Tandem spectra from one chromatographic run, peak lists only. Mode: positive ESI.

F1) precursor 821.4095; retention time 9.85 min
|m/z|相対強度|
|:-:|:-:|
|153.1315|3|
|158.9566|4|
|184.0704|5|
|216.9205|3|
|226.9462|9|
|282.2721|5|
|300.2911|4|
|639.6219|8|
|685.2665|5|
|685.3287|12|
|685.4351|100|
|686.3461|6|
|686.4349|39|
|687.4061|4|
|687.4516|7|
|740.5881|4|
|817.4830|3|
|817.5366|4|
|818.5363|3|
|818.6275|7|
|818.6643|9|
|819.6682|7|

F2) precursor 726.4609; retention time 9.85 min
|m/z|相対強度|
|:-:|:-:|
|685.4333|100|
|686.4355|46|
|687.4413|11|

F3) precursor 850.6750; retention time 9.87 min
|m/z|相対強度|
|:-:|:-:|
|158.9634|3|
|183.0915|2|
|184.0788|5|
|185.0486|1|
|185.1110|2|
|203.0466|2|
|216.9704|1|
|226.9532|5|
|258.9531|2|
|276.9268|1|
|355.0644|2|
|373.0905|2|
|438.1989|1|
|441.3590|2|
|671.6271|2|
|685.4073|2|
|685.4409|2|
|847.6558|2|
|848.5665|1|
|848.6335|4|
|848.6909|4|
|850.6788|100|

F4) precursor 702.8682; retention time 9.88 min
|m/z|相対強度|
|:-:|:-:|
|124.9381|3|
|158.9636|30|
|184.0669|4|
|226.9510|100|
|227.9469|5|
|237.1567|3|
|294.9484|6|
|362.8619|3|
|362.9260|8|
|377.2164|3|
|430.9224|6|
|445.2760|3|
|475.3441|3|
|616.5158|3|
|634.5011|3|
|699.5353|5|
|699.5836|11|
|700.5261|6|
|700.5764|19|

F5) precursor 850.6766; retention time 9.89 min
|m/z|相対強度|
|:-:|:-:|
|173.1404|2|
|184.0759|4|
|185.1665|1|
|190.0956|1|
|190.1399|1|
|216.9228|1|
|226.9544|6|
|242.9201|2|
|302.9345|2|
|378.8856|1|
|384.8624|1|
|420.8929|1|
|425.2441|1|
|514.8141|1|
|526.2513|2|
|577.2831|1|
|695.5096|1|
|846.5899|2|
|847.6913|2|
|848.5513|2|
|848.6639|10|
|850.6798|100|

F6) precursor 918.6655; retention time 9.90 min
|m/z|相対強度|
|:-:|:-:|
|200.9534|9|
|208.8892|5|
|226.9518|15|
|378.8825|5|
|685.4208|8|
|782.4703|5|
|846.6632|5|
|848.6582|13|
|849.6528|12|
|850.4945|5|
|850.6752|100|
|851.5043|7|
|851.5712|8|
|851.6818|46|
|852.6710|12|
|853.6914|6|
|872.6592|5|
|915.1644|8|
|915.2045|9|
|916.1271|5|
|916.1754|8|
|917.1390|9|

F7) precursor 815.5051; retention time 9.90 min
|m/z|相対強度|
|:-:|:-:|
|120.9670|10|
|135.0031|7|
|142.9380|11|
|153.1383|5|
|158.9616|11|
|164.0067|14|
|184.0749|15|
|200.9534|37|
|226.9493|30|
|264.2696|10|
|270.9411|5|
|270.9816|10|
|300.0768|5|
|300.2742|6|
|300.3024|5|
|336.9243|20|
|393.2831|5|
|544.2778|12|
|671.4770|9|
|672.5105|5|
|686.4017|5|
|815.5152|100|

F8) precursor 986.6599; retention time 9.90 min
|m/z|相対強度|
|:-:|:-:|
|158.9662|17|
|226.9429|21|
|294.9379|6|
|299.0589|8|
|321.2493|6|
|323.1992|7|
|362.9400|16|
|378.9254|8|
|547.2562|6|
|685.4206|9|
|685.4576|8|
|815.5234|8|
|848.6655|20|
|849.6473|13|
|850.6017|31|
|850.6743|100|
|851.5313|11|
|851.5851|21|
|851.6785|66|
|852.6241|7|
|852.6935|12|
|853.6877|7|

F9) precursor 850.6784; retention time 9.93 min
|m/z|相対強度|
|:-:|:-:|
|158.9675|4|
|184.0487|2|
|184.0744|8|
|185.1005|2|
|200.9504|3|
|216.9266|2|
|223.1374|2|
|226.9527|7|
|294.9271|2|
|297.0981|2|
|347.1241|1|
|373.2241|2|
|544.2772|2|
|646.9892|1|
|670.5740|2|
|685.4351|3|
|846.6725|2|
|847.5656|2|
|847.6093|3|
|848.4882|2|
|848.6597|35|
|850.6776|100|

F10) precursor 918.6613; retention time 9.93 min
|m/z|相対強度|
|:-:|:-:|
|103.0080|5|
|200.9545|10|
|216.9150|5|
|226.9511|19|
|352.8566|5|
|378.9098|7|
|384.9646|5|
|733.4570|7|
|848.5802|16|
|848.6577|61|
|849.4374|6|
|849.5850|12|
|849.6678|33|
|850.5352|11|
|850.6814|100|
|851.6879|41|
|852.6274|7|
|852.6908|18|
|871.6624|5|
|915.1425|8|
|916.1407|11|
|917.1365|9|

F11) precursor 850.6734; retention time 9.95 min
|m/z|相対強度|
|:-:|:-:|
|135.0057|2|
|158.9634|2|
|184.0733|4|
|194.1131|2|
|200.9473|3|
|216.8935|3|
|216.9249|2|
|226.9104|2|
|226.9488|5|
|277.1869|2|
|303.9832|2|
|310.9241|2|
|526.2512|3|
|577.2544|2|
|781.5690|2|
|846.6620|2|
|847.6167|4|
|848.3764|2|
|848.4339|2|
|848.4882|5|
|848.6575|76|
|850.6755|100|

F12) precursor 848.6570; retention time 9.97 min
|m/z|相対強度|
|:-:|:-:|
|163.0509|1|
|200.9487|2|
|216.9209|2|
|218.9179|1|
|226.9524|2|
|283.2741|1|
|312.0311|1|
|336.9443|1|
|373.2287|1|
|485.2001|1|
|520.3607|1|
|560.2655|1|
|577.2370|1|
|664.6323|1|
|668.5997|1|
|685.4352|1|
|695.3297|1|
|791.5784|1|
|844.6486|2|
|845.7131|1|
|846.6435|3|
|848.6583|100|

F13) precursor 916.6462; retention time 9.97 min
|m/z|相対強度|
|:-:|:-:|
|158.9650|2|
|216.9227|3|
|218.9227|2|
|226.9390|3|
|352.9062|4|
|577.2750|2|
|847.6185|3|
|848.4318|3|
|848.6573|100|
|849.4669|3|
|849.6642|47|
|850.4704|3|
|850.6766|32|
|851.6274|6|
|851.6663|9|
|870.6487|3|
|871.6573|2|
|915.0767|3|

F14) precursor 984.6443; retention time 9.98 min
|m/z|相対強度|
|:-:|:-:|
|164.0109|3|
|216.8398|3|
|218.8939|3|
|226.9481|11|
|232.8783|3|
|299.0586|3|
|302.9294|3|
|362.9127|3|
|514.8799|3|
|583.8640|3|
|685.4529|4|
|815.5294|4|
|818.6263|3|
|846.6486|3|
|848.4641|5|
|848.5258|12|
|848.6626|100|
|849.6617|61|
|850.5414|5|
|850.6669|31|
|851.6702|17|
|852.6757|7|

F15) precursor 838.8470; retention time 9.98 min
|m/z|相対強度|
|:-:|:-:|
|158.9632|11|
|178.1175|11|
|223.0553|10|
|226.9517|90|
|294.9468|24|
|300.0519|9|
|355.0675|11|
|362.9272|81|
|363.9430|9|
|371.1010|12|
|372.1037|14|
|430.0774|11|
|430.8445|9|
|430.9095|100|
|434.0630|9|
|498.8696|16|
|566.8954|21|
|834.5084|12|
|834.5682|10|
|835.6430|14|
|836.6391|11|
|837.2021|11|

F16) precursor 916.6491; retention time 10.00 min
|m/z|相対強度|
|:-:|:-:|
|226.9544|3|
|848.4614|4|
|848.6564|100|
|849.4476|3|
|849.5203|4|
|849.6636|50|
|850.6627|22|
|851.6588|5|
|870.6545|3|

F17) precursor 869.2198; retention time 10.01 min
|m/z|相対強度|
|:-:|:-:|
|184.0733|7|
|226.9526|11|
|237.0614|6|
|237.0773|7|
|238.0741|3|
|239.0759|5|
|270.9734|4|
|284.9950|4|
|356.0425|4|
|356.0692|4|
|357.0468|5|
|359.0239|6|
|362.9230|5|
|371.0953|4|
|373.0888|5|
|394.8760|3|
|432.0835|3|
|866.5917|8|
|866.6700|27|
|867.5358|4|
|867.6522|12|
|869.2182|100|

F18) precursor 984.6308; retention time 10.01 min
|m/z|相対強度|
|:-:|:-:|
|200.9572|2|
|226.9553|6|
|430.9109|3|
|848.4157|2|
|848.4599|4|
|848.6598|100|
|849.5239|6|
|849.6596|48|
|850.5106|2|
|850.5556|4|
|850.6631|24|
|851.6092|3|
|851.6803|7|
|854.6052|3|
|870.5964|3|

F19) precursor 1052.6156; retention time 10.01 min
|m/z|相対強度|
|:-:|:-:|
|134.9975|3|
|200.9426|3|
|226.9476|5|
|430.9154|3|
|438.8932|3|
|466.3036|3|
|472.8898|3|
|506.2949|3|
|586.3439|3|
|848.6584|100|
|849.4708|3|
|849.5076|5|
|849.6583|63|
|850.6776|21|
|851.6574|7|
|852.6451|3|
|870.6163|19|
|871.6391|10|
|872.5803|3|
|872.6503|3|
|1050.1042|4|
|1050.1747|5|

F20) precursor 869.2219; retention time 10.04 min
|m/z|相対強度|
|:-:|:-:|
|146.9838|8|
|158.9629|7|
|165.0218|5|
|184.0478|10|
|184.0708|24|
|200.9457|6|
|216.9091|8|
|226.9502|32|
|227.9572|6|
|237.0698|9|
|239.0500|8|
|270.9701|5|
|299.0583|7|
|345.9733|6|
|355.0758|6|
|359.0066|9|
|362.9286|13|
|865.6425|5|
|866.6749|44|
|867.6025|11|
|867.6661|26|
|869.2216|100|

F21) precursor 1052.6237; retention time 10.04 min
|m/z|相対強度|
|:-:|:-:|
|158.9619|3|
|226.9541|6|
|336.9332|4|
|420.8792|3|
|427.3253|3|
|430.8833|3|
|506.3016|4|
|848.4567|5|
|848.6562|100|
|849.5012|4|
|849.6668|39|
|850.5550|6|
|850.6060|6|
|850.6895|10|
|851.6804|9|
|870.6481|21|
|871.6528|11|
|872.6594|6|
|1049.0992|3|
|1049.1602|5|
|1050.1300|3|
|1050.1694|3|

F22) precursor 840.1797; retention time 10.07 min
|m/z|相対強度|
|:-:|:-:|
|158.9656|6|
|167.0300|4|
|216.9283|3|
|224.0726|5|
|225.0496|5|
|226.9498|67|
|227.9534|4|
|294.9126|6|
|294.9376|9|
|298.0168|4|
|300.0626|4|
|305.0021|3|
|362.9221|32|
|375.0771|4|
|430.8543|4|
|430.9140|18|
|447.1114|5|
|700.4883|4|
|837.2011|4|
|837.6744|4|
|838.5889|4|
|840.1854|100|

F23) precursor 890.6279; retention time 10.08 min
|m/z|相対強度|
|:-:|:-:|
|135.0021|2|
|158.9686|3|
|226.9535|5|
|239.0955|2|
|408.2933|3|
|553.4719|2|
|554.4630|4|
|709.5064|4|
|819.7072|2|
|820.6490|3|
|822.4678|7|
|822.5231|11|
|822.6417|100|
|823.4478|2|
|823.5565|8|
|823.6079|26|
|823.6495|38|
|824.4733|2|
|824.6538|16|
|825.5778|2|
|825.6504|5|
|844.6249|3|

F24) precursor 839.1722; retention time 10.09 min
|m/z|相対強度|
|:-:|:-:|
|158.9337|4|
|158.9639|13|
|224.0539|7|
|226.8822|4|
|226.9525|100|
|227.9547|5|
|294.9305|9|
|299.0378|4|
|301.0520|5|
|355.0622|9|
|356.0741|4|
|362.9274|14|
|363.9301|5|
|430.9025|19|
|498.8797|7|
|633.4920|4|
|660.4938|5|
|700.5118|5|
|701.5377|5|
|835.5692|5|
|836.5955|4|
|839.1760|75|

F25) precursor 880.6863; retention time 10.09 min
|m/z|相対強度|
|:-:|:-:|
|200.9537|14|
|226.9354|11|
|226.9549|14|
|269.9532|5|
|270.9740|10|
|336.9158|13|
|363.1771|6|
|404.8802|7|
|472.9092|8|
|808.4839|9|
|809.4935|8|
|810.5004|5|
|815.4011|5|
|815.4618|9|
|815.5154|24|
|816.5046|11|
|822.5901|6|
|822.6398|13|
|823.6521|14|
|824.6519|5|
|879.1799|7|
|880.6845|100|

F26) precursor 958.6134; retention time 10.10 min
|m/z|相対強度|
|:-:|:-:|
|146.9829|7|
|158.9416|6|
|159.9531|5|
|200.9460|9|
|226.9505|20|
|379.9170|7|
|767.4484|5|
|822.4314|9|
|822.4829|9|
|822.5372|15|
|822.6393|100|
|823.5325|10|
|823.6387|44|
|824.5917|14|
|824.6432|22|
|892.5652|5|
|955.7697|5|

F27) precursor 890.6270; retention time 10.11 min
|m/z|相対強度|
|:-:|:-:|
|119.0816|2|
|226.9498|6|
|250.0671|2|
|327.1089|2|
|418.9233|2|
|498.9034|2|
|554.4654|3|
|822.3090|3|
|822.4547|7|
|822.5010|6|
|822.6407|100|
|823.4086|3|
|823.5004|6|
|823.6470|45|
|824.5362|4|
|824.6396|11|
|825.6467|5|
|826.5718|4|
|832.6572|3|
|833.6442|2|
|844.6429|4|
|887.4673|3|

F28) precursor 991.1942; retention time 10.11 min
|m/z|相対強度|
|:-:|:-:|
|158.9631|3|
|226.9501|13|
|294.9223|4|
|300.0461|3|
|362.9313|6|
|582.8483|3|
|679.1932|3|
|823.6489|3|
|850.6229|6|
|850.6747|8|
|851.6147|3|
|851.6822|8|
|852.6791|3|
|854.4609|3|
|854.6762|26|
|855.6858|19|
|856.6892|7|
|988.9443|5|
|988.9925|8|
|989.0530|10|
|989.1840|93|
|991.1940|100|

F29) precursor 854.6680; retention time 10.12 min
|m/z|相対強度|
|:-:|:-:|
|135.0077|2|
|158.9614|2|
|184.0723|9|
|226.9491|12|
|264.2536|5|
|279.2770|2|
|296.2720|3|
|349.1884|2|
|363.1727|3|
|430.9144|3|
|511.3274|3|
|654.6068|2|
|685.4596|3|
|793.4746|3|
|850.4624|2|
|850.5756|5|
|850.6661|15|
|851.6386|9|
|851.6829|11|
|852.6002|4|
|852.6617|7|
|854.6671|100|

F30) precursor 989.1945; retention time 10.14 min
|m/z|相対強度|
|:-:|:-:|
|158.9701|6|
|200.9481|3|
|226.9498|8|
|312.0485|3|
|359.0299|4|
|430.9158|3|
|582.2177|3|
|822.6609|3|
|848.5850|6|
|848.6598|23|
|849.6651|28|
|850.4413|3|
|850.5528|4|
|850.6531|18|
|851.6248|4|
|851.6562|5|
|854.5469|7|
|854.6777|40|
|855.6690|19|
|856.6825|9|
|987.6825|4|
|989.2017|100|

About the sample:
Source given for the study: animalia
Instrument: maXis
Preparation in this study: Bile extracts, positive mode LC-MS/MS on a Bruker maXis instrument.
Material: bile
Method: positive mode LC-MS/MS, maXis
Dataset: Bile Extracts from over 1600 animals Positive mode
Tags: Bile Acids, Animals, Bile Salts
MassIVE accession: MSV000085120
